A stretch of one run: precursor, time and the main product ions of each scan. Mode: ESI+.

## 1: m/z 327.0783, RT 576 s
m/z I
250.8836 100
222.9986 95
104.9902 33
309.1551 32
207.1073 15
205.0745 14
253.1515 12
267.1037 9
175.0419 5
281.1929 5
271.1217 4

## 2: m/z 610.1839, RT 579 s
m/z I
285.0091 100
355.0696 75
149.0446 45
221.0840 45
299.0611 39
281.0505 31
400.9836 24
239.0944 18
418.9943 15
344.9758 12
266.9987 10
167.0546 8
225.0417 6
268.9783 5
147.0799 5
415.0389 4

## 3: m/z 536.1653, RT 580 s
m/z I
299.0614 100
281.0509 84
149.0448 58
415.0365 46
344.9762 23
359.0278 15
221.0844 14
167.0551 12
223.0634 12
341.0169 11
326.9651 5
239.0957 5
225.0418 4

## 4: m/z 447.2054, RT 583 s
m/z I
391.1118 100
353.1626 63
289.0369 7

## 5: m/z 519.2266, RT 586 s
m/z I
463.1288 100
451.1329 93
501.1476 10
369.2167 8
233.0202 8
510.9572 8
502.2176 5

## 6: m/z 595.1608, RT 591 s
m/z I
117.0100 100
595.1607 73
407.0052 52
393.0858 8
509.0875 7
147.1166 7
565.1496 7
539.0983 4

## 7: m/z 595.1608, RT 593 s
m/z I
539.0884 100
565.1450 19
578.2706 6
577.2969 6
509.0817 5
406.9388 5
537.3012 4

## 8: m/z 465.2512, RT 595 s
m/z I
433.2024 100
447.2074 97
387.2516 77
448.2753 68
409.0794 31
405.2607 19
407.0396 19
420.9467 17
424.2380 14
429.1589 13
331.0316 11
258.9473 11
353.3040 11
435.9113 9
422.1680 9
456.4250 9
402.0431 8
365.0868 7
209.9245 7
430.4831 7
380.9454 7
212.9861 7
327.4070 7
307.1909 6
169.0269 6
287.1330 6
313.2762 6
377.3568 5
309.3138 5
293.1963 4
423.2151 4
96.9903 4
368.1860 4
177.0679 4
366.3520 4

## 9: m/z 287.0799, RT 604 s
m/z I
176.9968 100
226.1720 40
269.1491 37
270.1693 25
227.1224 6

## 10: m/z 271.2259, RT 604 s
m/z I
231.9213 100
241.9170 30
253.1588 29
128.9536 26
181.0335 22
109.1021 19
229.1579 19
247.7567 16
95.0857 16
227.8388 14

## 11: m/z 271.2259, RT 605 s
m/z I
253.1948 100
254.2523 28
229.1630 26
243.1909 11
171.1452 8
225.0700 6
189.1890 5
227.0450 5
208.0211 5
235.1798 5
145.0498 4
199.0843 4
182.1803 4
153.1028 4

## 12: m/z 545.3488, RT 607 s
m/z I
527.1166 100
485.1253 59
528.0723 52
460.1641 51
487.2463 39
351.1325 33
500.9568 22
536.7549 19
486.1198 18
459.4790 17
383.1411 17
461.1371 15
509.1570 15
523.0461 14
297.1458 12
529.0331 11
483.0626 10
501.9564 10
433.3216 10
205.0631 10
219.1300 10
488.2338 10
502.8109 9
313.1911 9
447.2556 8
481.9496 8
371.1078 8
457.3704 7
431.3787 7
409.4418 7
513.8295 7
415.9961 6
491.7915 6
423.2531 6
504.2877 6
285.9664 6

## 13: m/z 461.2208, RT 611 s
m/z I
405.1716 100
353.1939 90
443.1870 11
417.0873 4
444.2218 4

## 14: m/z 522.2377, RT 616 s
m/z I
449.1552 100
505.2870 69
504.4320 35
337.2517 27
466.1882 14
503.5610 9
513.8533 8
477.9637 7
462.1151 5
478.9662 5
437.3567 5

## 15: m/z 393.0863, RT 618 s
m/z I
337.0410 100
375.2865 7

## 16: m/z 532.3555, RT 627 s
m/z I
487.2925 100
431.2557 20
515.3842 7

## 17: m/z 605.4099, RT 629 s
m/z I
547.3460 100
546.3720 15
587.3436 14
509.2694 8
363.3317 7
531.5155 5
271.2333 4

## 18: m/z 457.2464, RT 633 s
m/z I
438.8324 100
397.2307 77
346.3266 54
439.6751 52
440.3857 46
422.1210 39
252.7614 38
414.0469 38
399.3939 35
416.2627 34
386.1104 32
313.2272 29
325.1486 28
329.1333 27
351.0648 26
357.2869 24
397.9335 23
374.2384 23
441.2057 22
289.2498 22
297.8536 21
241.2069 20
360.2789 20
400.3034 19
421.1216 18
315.1891 18
337.0745 17
121.1586 17
378.2884 16
122.9869 16
394.6968 15
177.1093 15
278.2718 14
411.5071 13
299.1405 12
229.1822 12

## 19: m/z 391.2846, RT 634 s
m/z I
279.1352 100
148.9776 74
113.1249 25
373.2383 23
261.0572 20
167.0164 13
71.1017 8

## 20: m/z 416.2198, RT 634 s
m/z I
358.1064 100
398.1188 94
384.3259 70
400.9728 66
305.0895 45
300.3514 43
399.9085 42
342.3784 37
326.1506 36
316.1944 35
360.2296 35
360.9501 30
171.0020 30
373.1223 27
397.1493 27
395.1392 23
354.1076 22
204.9530 21
129.0143 11
134.1479 11
365.1323 11

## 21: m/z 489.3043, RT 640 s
m/z I
377.1772 100
376.1748 56
321.1148 20
320.1119 19
433.2404 12
375.1720 10
319.1078 6

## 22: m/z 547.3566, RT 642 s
m/z I
515.2488 100
487.2888 96
529.1456 35
491.3178 31
530.3837 18
340.9993 17
503.2706 15
538.1457 10
488.4935 9
371.2251 9
489.2606 5
177.1105 5
165.1122 4
356.1742 4
449.2823 4
264.9632 4

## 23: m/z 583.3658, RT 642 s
m/z I
543.2545 100
525.2482 49
97.0761 26
561.2649 23
482.1800 7
309.2714 7
133.0855 6
541.9844 6
393.4596 6
370.7600 6
576.0933 6
198.7752 6
565.9091 5
138.1230 5
477.4871 4

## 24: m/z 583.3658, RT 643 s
m/z I
525.2608 100
565.2627 23
482.3406 12
526.5692 10
566.3726 9
527.2712 9
481.1386 9
539.1374 8
395.2502 8
548.2729 7
523.2719 6
457.3506 5
518.7891 5
367.2573 5
349.1913 5
428.4745 4
184.9349 4

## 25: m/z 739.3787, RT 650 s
m/z I
721.5831 100
641.6107 56
720.6294 53
545.5059 45
657.1350 34
697.3568 26
722.3601 23
662.4703 22
609.4658 20
695.5404 20
538.3154 19
683.5895 19
703.1860 18
487.1968 18
531.6304 18
693.4199 17
635.4653 17
416.2845 17
253.0270 16
605.2878 16
547.8116 14
717.4767 14
706.8235 14
651.5597 14
459.2517 14
532.5022 14
535.4734 13
482.1608 13
659.8931 12
382.4117 12
730.4843 12
199.1649 11
413.9485 10
643.8069 10
709.3793 10
679.2017 9

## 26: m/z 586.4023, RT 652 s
m/z I
526.2369 100
569.4021 79
525.2578 37
487.3808 31
527.2916 15
545.2290 13
568.3262 8
528.3906 6
543.9042 6
550.3206 5

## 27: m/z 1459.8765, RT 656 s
m/z I
443.1866 100
749.5760 46
531.3270 36
952.9619 26
1415.9221 22
1085.5321 19
1374.7185 19
1039.6292 19
1416.5597 18
1425.0144 18
1372.7133 17
951.6046 15
1272.6233 13
444.2760 11

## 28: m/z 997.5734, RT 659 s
m/z I
510.2816 100
511.2841 65
509.2778 65
146.9655 6
487.2876 6
176.8089 5
916.9330 5
502.7762 5
531.2538 5
480.7331 5
375.1451 4
660.7802 4
815.8613 4
255.0933 4

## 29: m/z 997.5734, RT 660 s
m/z I
510.3076 100
509.2767 56
511.2726 53

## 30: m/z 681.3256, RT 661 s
m/z I
662.7540 100
625.2329 48
621.5583 33
664.9393 31
195.0101 31
444.2848 28
622.6818 27
571.1932 26
532.5645 26
597.4683 25
663.4849 23
645.6295 19
653.6054 18
502.3726 16
521.8908 16
369.1136 16
417.3734 13
623.3734 12
479.3462 11
160.0210 8
310.2815 6
640.3376 6
370.3033 5

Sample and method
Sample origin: Homo sapiens
Instrument: LTQ Orbitrap Velos
Time: 36 h
Strain: Calu-3
Method: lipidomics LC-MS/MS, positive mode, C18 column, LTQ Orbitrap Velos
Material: cultured lung cells, lipid extract
Extract: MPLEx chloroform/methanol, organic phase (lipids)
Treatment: pandemic H1N1 influenza virus (Cal04)
Title: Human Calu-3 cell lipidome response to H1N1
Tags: omics, lipidomics, H7N9
MassIVE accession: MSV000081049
